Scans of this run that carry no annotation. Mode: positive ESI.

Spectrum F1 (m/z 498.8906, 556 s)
90.974 <45%>
158.965 <64%>
223.115 <12%>
226.951 <100%>
230.944 <18%>
281.261 <18%>
294.944 <21%>
320.855 <12%>
362.927 <23%>
363.940 <13%>
382.829 <14%>
420.905 <12%>
430.921 <13%>
434.358 <13%>
437.246 <21%>
441.150 <13%>
465.475 <14%>
466.343 <24%>
469.749 <13%>
479.984 <18%>
496.026 <17%>
496.856 <18%>

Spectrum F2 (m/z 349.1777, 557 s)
107.962 <74%>
127.111 <53%>
147.121 <66%>
153.914 <55%>
219.213 <69%>
281.100 <72%>
287.148 <56%>
304.265 <46%>
305.054 <24%>
309.747 <14%>
321.313 <100%>
322.321 <59%>
330.179 <35%>
347.158 <31%>
347.243 <98%>

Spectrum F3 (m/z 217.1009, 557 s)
80.946 <47%>
82.944 <42%>
90.975 <100%>
120.965 <50%>
154.129 <51%>
175.960 <34%>
195.997 <5%>

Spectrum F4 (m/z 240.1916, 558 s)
90.974 <35%>
125.105 <31%>
128.104 <36%>
133.078 <50%>
152.100 <50%>
158.959 <35%>
174.025 <43%>
181.157 <100%>
198.176 <35%>
201.132 <35%>
205.784 <41%>
218.037 <45%>

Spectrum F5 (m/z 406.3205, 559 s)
129.990 <31%>
132.989 <31%>
133.067 <23%>
268.941 <26%>
270.981 <21%>
336.929 <21%>
347.131 <8%>
360.323 <100%>
361.333 <29%>
362.338 <14%>
404.316 <14%>

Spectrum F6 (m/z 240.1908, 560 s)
85.998 <45%>
90.976 <40%>
91.046 <18%>
97.101 <42%>
125.096 <41%>
133.012 <15%>
152.112 <100%>
181.157 <46%>
200.233 <14%>
222.179 <37%>

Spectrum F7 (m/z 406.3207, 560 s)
90.974 <29%>
135.003 <27%>
147.121 <32%>
200.861 <24%>
226.951 <29%>
243.822 <22%>
270.858 <35%>
271.982 <29%>
282.952 <42%>
323.291 <25%>
338.341 <24%>
347.247 <18%>
358.308 <26%>
359.168 <18%>
360.322 <100%>
361.327 <29%>
404.310 <46%>

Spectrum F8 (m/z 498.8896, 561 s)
90.975 <15%>
99.094 <11%>
108.946 <11%>
129.983 <10%>
158.967 <62%>
184.883 <11%>
226.952 <100%>
227.013 <15%>
227.953 <32%>
294.942 <12%>
352.832 <11%>
362.928 <16%>
366.903 <12%>
430.911 <19%>
431.934 <10%>
434.689 <10%>
434.892 <11%>
455.365 <16%>
467.270 <12%>
496.338 <15%>
496.796 <17%>
497.289 <11%>

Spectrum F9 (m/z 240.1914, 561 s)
90.985 <35%>
97.103 <45%>
110.060 <32%>
126.103 <42%>
139.108 <47%>
163.147 <44%>
181.161 <100%>
218.047 <32%>
230.064 <45%>

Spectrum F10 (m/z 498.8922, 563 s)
90.977 <16%>
158.962 <59%>
210.947 <11%>
226.952 <100%>
227.954 <12%>
237.149 <9%>
242.915 <13%>
294.944 <27%>
294.985 <9%>
295.939 <14%>
362.931 <36%>
374.224 <9%>
383.167 <11%>
388.323 <10%>
430.916 <30%>
431.355 <9%>
438.253 <17%>
444.877 <9%>
456.215 <11%>
496.069 <10%>
496.814 <14%>
497.316 <10%>

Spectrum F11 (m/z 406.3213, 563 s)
194.146 <47%>
200.949 <18%>
269.104 <31%>
270.978 <9%>
282.326 <33%>
287.051 <34%>
290.344 <42%>
327.203 <28%>
335.127 <7%>
335.214 <7%>
336.159 <18%>
339.154 <32%>
349.189 <19%>
350.336 <24%>
360.316 <100%>
360.727 <13%>
361.324 <71%>
364.813 <34%>
367.132 <23%>
401.385 <17%>
404.337 <28%>

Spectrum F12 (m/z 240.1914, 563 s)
90.976 <21%>
125.095 <13%>
152.109 <15%>
158.958 <10%>
181.163 <12%>
181.937 <6%>
184.131 <4%>
240.195 <100%>

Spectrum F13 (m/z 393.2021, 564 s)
158.964 <50%>
169.860 <6%>
218.921 <54%>
226.947 <100%>
259.912 <47%>
348.282 <43%>
391.242 <30%>

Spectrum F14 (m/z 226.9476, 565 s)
90.976 <100%>
91.981 <21%>
116.962 <7%>
150.134 <7%>
158.115 <6%>
158.965 <84%>
159.002 <6%>
159.148 <7%>
159.964 <9%>
160.176 <4%>
197.079 <11%>
206.193 <10%>
209.147 <11%>
212.134 <6%>

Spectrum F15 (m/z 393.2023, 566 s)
90.981 <51%>
158.965 <98%>
226.952 <51%>
265.959 <62%>
283.045 <93%>
314.172 <49%>
325.049 <53%>
362.304 <75%>
391.196 <100%>
391.258 <53%>
391.285 <84%>
391.344 <69%>

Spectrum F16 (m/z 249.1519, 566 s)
242.446 <100%>

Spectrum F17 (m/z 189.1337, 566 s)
106.904 <67%>
108.902 <56%>
147.936 <53%>
149.116 <100%>
165.942 <66%>
174.127 <64%>

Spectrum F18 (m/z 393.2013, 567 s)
137.099 <100%>
158.961 <100%>
189.241 <20%>
210.127 <52%>
218.942 <72%>
226.955 <64%>
253.097 <93%>
257.036 <41%>
353.188 <41%>
355.177 <67%>

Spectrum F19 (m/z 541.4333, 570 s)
158.960 <40%>
249.155 <31%>
264.265 <38%>
265.964 <34%>
268.955 <36%>
270.004 <33%>
311.298 <32%>
336.924 <73%>
362.916 <33%>
407.273 <43%>
471.255 <29%>
471.359 <29%>
504.314 <45%>
509.076 <38%>
520.496 <29%>
522.523 <39%>
535.744 <33%>
538.313 <46%>
538.355 <39%>
538.678 <42%>
539.429 <100%>
539.667 <29%>

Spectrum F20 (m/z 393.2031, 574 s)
119.999 <10%>
149.020 <13%>
185.069 <10%>
213.196 <13%>
226.944 <8%>
250.173 <8%>
256.962 <11%>
294.947 <12%>
325.225 <11%>
334.158 <12%>
368.723 <5%>
393.209 <100%>

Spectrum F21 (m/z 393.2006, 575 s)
82.942 <73%>
90.978 <42%>
123.947 <73%>
129.986 <65%>
150.086 <66%>
158.965 <81%>
226.947 <90%>
226.968 <100%>
227.959 <56%>
239.906 <16%>
255.929 <71%>
265.969 <66%>
346.302 <76%>
391.183 <56%>
391.211 <52%>

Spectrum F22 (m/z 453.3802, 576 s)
111.117 <71%>
150.123 <69%>
181.092 <98%>
209.170 <87%>
216.918 <65%>
234.929 <86%>
252.967 <58%>
256.882 <26%>
265.953 <52%>
269.049 <61%>
281.083 <31%>
301.132 <81%>
306.101 <90%>
320.858 <100%>
336.100 <66%>
383.288 <55%>
385.172 <55%>
423.275 <87%>
451.331 <50%>

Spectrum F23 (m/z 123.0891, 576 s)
105.952 <100%>
107.064 <11%>
121.157 <27%>

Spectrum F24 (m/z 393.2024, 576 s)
90.976 <10%>
153.016 <12%>
161.125 <7%>
206.966 <1%>
226.953 <13%>
265.954 <8%>
285.125 <14%>
285.206 <3%>
327.228 <12%>
334.202 <2%>
346.313 <7%>
350.023 <11%>
350.262 <3%>
378.216 <9%>
391.306 <6%>
393.208 <100%>

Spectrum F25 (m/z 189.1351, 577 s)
80.950 <52%>
120.987 <62%>
129.992 <55%>
147.926 <38%>
149.121 <100%>
149.957 <45%>
165.958 <51%>
174.112 <63%>

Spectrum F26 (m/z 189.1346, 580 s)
94.934 <12%>
106.906 <12%>
149.115 <13%>
150.125 <16%>
189.138 <100%>

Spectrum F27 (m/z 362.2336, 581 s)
89.121 <4%>
90.976 <63%>
120.966 <8%>
158.961 <22%>
159.956 <7%>
226.951 <100%>
229.137 <9%>
230.057 <10%>
232.053 <8%>
260.081 <11%>
268.297 <9%>
269.113 <7%>
294.949 <5%>
308.864 <12%>
332.151 <7%>
332.293 <10%>
343.115 <6%>
344.229 <8%>
346.189 <7%>
354.346 <10%>
360.218 <9%>
360.313 <7%>

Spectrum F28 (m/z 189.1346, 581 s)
147.937 <10%>
149.116 <5%>
149.924 <10%>
189.138 <100%>

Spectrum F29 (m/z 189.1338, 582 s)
149.121 <33%>
165.957 <10%>
174.124 <20%>
189.136 <100%>

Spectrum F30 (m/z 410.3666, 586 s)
139.148 <54%>
156.142 <42%>
158.957 <37%>
163.147 <50%>
189.016 <48%>
217.198 <44%>
238.218 <64%>
252.243 <38%>
270.988 <38%>
276.888 <50%>
301.315 <48%>
303.310 <36%>
315.320 <48%>
336.130 <38%>
338.344 <54%>
348.326 <84%>
350.343 <36%>
368.364 <36%>
371.166 <54%>
376.323 <100%>
377.322 <52%>
393.343 <69%>

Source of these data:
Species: Homo sapiens
Instrument: maXis
Method: maXis Impact, ESI positive
Extract: ethanol-water (1:1)
Time: 4 months after first collection (Time2)
Material: hand skin swab
Data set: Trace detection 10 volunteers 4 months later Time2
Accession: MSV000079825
